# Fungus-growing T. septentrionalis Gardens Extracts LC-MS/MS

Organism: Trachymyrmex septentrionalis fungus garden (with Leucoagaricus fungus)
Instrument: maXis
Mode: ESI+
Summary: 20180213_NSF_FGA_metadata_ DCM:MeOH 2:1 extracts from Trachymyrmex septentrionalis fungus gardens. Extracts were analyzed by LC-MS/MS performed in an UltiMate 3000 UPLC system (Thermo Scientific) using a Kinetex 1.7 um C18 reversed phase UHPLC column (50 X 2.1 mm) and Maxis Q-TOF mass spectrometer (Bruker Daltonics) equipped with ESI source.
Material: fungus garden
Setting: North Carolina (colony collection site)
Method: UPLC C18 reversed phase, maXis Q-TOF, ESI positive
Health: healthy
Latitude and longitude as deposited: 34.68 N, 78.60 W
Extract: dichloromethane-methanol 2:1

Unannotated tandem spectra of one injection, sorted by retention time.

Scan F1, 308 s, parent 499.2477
119.0661 711
173.1071 720
184.0789 942
186.9162 663
189.9617 778
207.0554 634
216.1321 797
262.7572 788
276.0672 836
276.2285 999
304.8995 845
384.7465 605
416.9091 624
455.0529 500

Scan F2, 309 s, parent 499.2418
101.0251 999
139.0782 871
145.0862 623
173.0590 606
209.1188 879
287.1164 632
293.0694 623
310.2147 564
312.8643 555
325.0826 871
329.1119 598
331.2127 734
367.7018 640
419.0535 709

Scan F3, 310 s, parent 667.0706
140.0750 30
354.2113 30
391.9753 28
396.9289 32
475.9961 33
478.0164 30
483.1356 35
539.9596 42
540.0038 107
603.9760 30
621.9042 88
622.0364 999
623.0330 167
624.0298 34

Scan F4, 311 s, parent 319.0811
103.0003 153
133.1044 120
147.0991 157
148.0069 224
148.0281 999
150.0331 161
182.0036 173
182.0305 139
209.0235 210
210.0042 373
211.9971 126
215.1310 141
259.0630 131
291.1118 111

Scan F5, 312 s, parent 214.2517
108.8917 101
111.0763 152
151.9344 103
165.9727 149
214.2500 999

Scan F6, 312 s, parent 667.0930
201.1890 28
374.9907 29
437.1841 36
441.4859 41
456.0031 37
523.0900 39
539.9642 27
540.0034 77
621.9558 244
622.0339 999
622.9673 49
623.0269 119
624.0262 33
624.0527 37

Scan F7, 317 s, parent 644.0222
138.0718 662
150.0668 628
228.1290 451
305.1388 434
324.1267 690
338.0338 588
341.1322 742
348.7472 599
497.2871 451
580.1040 588
602.0444 902
602.0998 999
603.0771 725
641.0422 519

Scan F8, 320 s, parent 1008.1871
271.1442 56
331.1529 78
387.1440 66
387.1691 100
410.1444 61
477.0624 50
613.0795 57
621.9981 968
622.0839 999
622.2623 81
622.9843 122
623.0445 127
623.0854 188
668.6425 49

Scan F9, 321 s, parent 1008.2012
231.9497 71
232.8488 75
387.1606 71
409.1664 71
539.9936 78
621.9141 72
621.9479 92
622.0363 999
623.0189 173
623.0533 159
623.3085 92
692.3458 67
739.4073 101
783.3471 76

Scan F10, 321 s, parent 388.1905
115.0869 482
116.0676 99
158.0823 80
175.0160 999
176.0138 127
227.0495 91
231.0759 232
275.0630 193
331.1329 947
331.1869 69
332.1377 145
333.2919 64
351.2936 108
352.2841 87

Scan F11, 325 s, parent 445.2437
101.0569 165
111.0407 242
129.0520 226
155.0684 992
156.0726 91
173.0805 999
174.0837 102
211.1408 80
217.1075 465
218.1094 67
255.1575 253
345.1604 129
401.2177 66
445.2411 312

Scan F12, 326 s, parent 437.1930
165.1252 72
199.1482 85
201.1229 63
255.0519 65
259.1216 75
274.0992 67
303.1248 74
305.0683 74
315.1363 81
353.1909 85
354.1833 104
380.9968 81
381.2139 75
437.1960 999

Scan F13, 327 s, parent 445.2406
111.0415 505
129.0599 293
155.0723 999
173.0848 879
174.0892 123
185.0209 145
187.1059 156
217.0898 241
217.1083 315
218.1135 174
255.1414 345
255.1583 248
324.2165 145
345.1599 137

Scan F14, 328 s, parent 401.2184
101.0584 397
111.0500 240
117.9572 111
119.0492 125
129.0535 259
133.9739 114
136.9411 112
155.0683 536
173.0797 999
174.0842 111
211.1376 109
255.1699 124
273.1709 250
401.2168 280

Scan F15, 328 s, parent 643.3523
126.0557 149
151.0833 322
168.0640 999
184.0407 135
193.1007 241
206.0199 189
248.0337 357
249.0667 281
266.0474 134
284.0554 198
291.0736 257
309.0820 183
327.0920 133
602.0070 126

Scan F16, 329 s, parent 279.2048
122.1291 63
134.0920 201
135.0779 214
136.0762 62
139.0772 117
150.0844 61
152.1040 999
153.0957 123
196.8492 73
200.0454 65
201.0461 98
202.0626 153
220.0673 80
246.0589 64

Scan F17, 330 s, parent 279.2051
97.9894 105
121.0262 231
134.0968 132
135.1095 135
152.1050 999
159.1160 101
160.1214 126
192.1049 96
218.1169 87
219.1330 135
228.0444 110
235.1076 92
240.1829 150
269.1908 139

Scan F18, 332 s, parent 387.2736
106.0803 117
109.0670 89
111.0364 71
115.9654 82
119.0522 68
131.9793 127
167.9932 93
175.0623 126
181.1177 95
245.1030 75
265.1581 301
324.0763 88
343.1918 100
387.2689 999

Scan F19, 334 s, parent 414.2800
167.0782 104
177.0663 88
184.1043 83
209.1363 112
237.1265 999
238.1338 271
239.1329 98
286.1510 86
295.1818 83
314.1097 97
315.1717 528
316.1853 105
351.0376 95
411.3276 107

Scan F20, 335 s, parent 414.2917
105.0618 179
110.0702 134
115.0590 161
169.0991 166
185.1239 129
194.1270 136
222.0999 108
237.1230 999
238.1271 297
243.1280 92
271.1732 107
281.0955 121
315.1831 629
316.1726 214

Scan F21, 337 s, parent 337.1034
101.0935 204
103.0751 999
104.0810 367
105.0467 124
106.0409 172
147.1187 145
160.9928 300
161.1053 191
178.9992 267
197.0153 108
199.0055 108
219.2116 117
221.9628 143
244.2785 108

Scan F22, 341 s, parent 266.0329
113.0709 155
148.0194 277
149.0213 95
163.0375 90
166.9914 476
167.9956 520
169.9732 116
182.0113 165
191.1328 84
192.0384 91
196.0591 95
224.0192 999
226.0051 98
258.0889 93

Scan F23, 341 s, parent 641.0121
173.1067 317
285.1835 324
319.2173 320
337.1114 813
342.6753 332
409.0836 343
435.2252 369
451.4209 354
461.1744 320
533.1638 320
601.9712 358
602.0189 999
602.0625 858
639.4016 317

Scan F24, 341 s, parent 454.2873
137.1364 75
212.8710 73
219.0885 95
265.0728 90
299.1200 74
299.2107 171
299.2571 999
300.2567 299
334.0112 133
338.0237 105
356.1497 84
389.2431 86
394.9807 82
423.3181 82

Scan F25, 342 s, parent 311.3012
117.0760 150
127.0739 144
189.9599 148
195.0328 157
197.0480 210
209.1138 131
225.0514 228
228.2309 175
242.2473 151
268.2635 999
269.2702 135
282.2429 137
282.2816 490
283.2836 467

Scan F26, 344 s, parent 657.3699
126.0500 383
151.0796 234
168.0668 999
193.0969 256
248.0247 169
249.0644 384
266.0457 195
284.0404 224
291.0662 260
309.0937 170
318.1508 162
322.1937 237
335.1451 244
655.2972 276

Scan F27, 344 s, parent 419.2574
172.9532 122
175.0207 150
215.0824 111
223.1100 108
245.1492 161
252.8716 108
290.0994 138
309.0851 99
313.9699 132
339.1676 99
343.1408 115
343.1933 178
358.0175 235
419.2534 999

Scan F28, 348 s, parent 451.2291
106.0843 21
141.0340 23
152.1067 27
193.1390 20
194.8988 21
205.1435 26
215.1270 20
301.1291 21
331.1918 21
332.2406 20
353.2454 148
354.2512 73
364.0659 21
451.2349 999

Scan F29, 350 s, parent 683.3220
191.0725 78
282.2038 71
300.2166 68
303.1122 73
303.1527 69
306.0859 76
341.1721 60
345.1233 73
367.2273 94
438.2642 65
438.7021 63
599.3400 61
644.9537 62
683.3264 999

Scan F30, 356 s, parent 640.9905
110.0238 375
197.0664 360
212.1621 342
278.1581 307
280.2305 325
317.0888 303
321.0502 321
339.2538 289
507.3104 285
539.2454 318
563.0457 368
601.0361 357
602.0319 999
602.9954 542
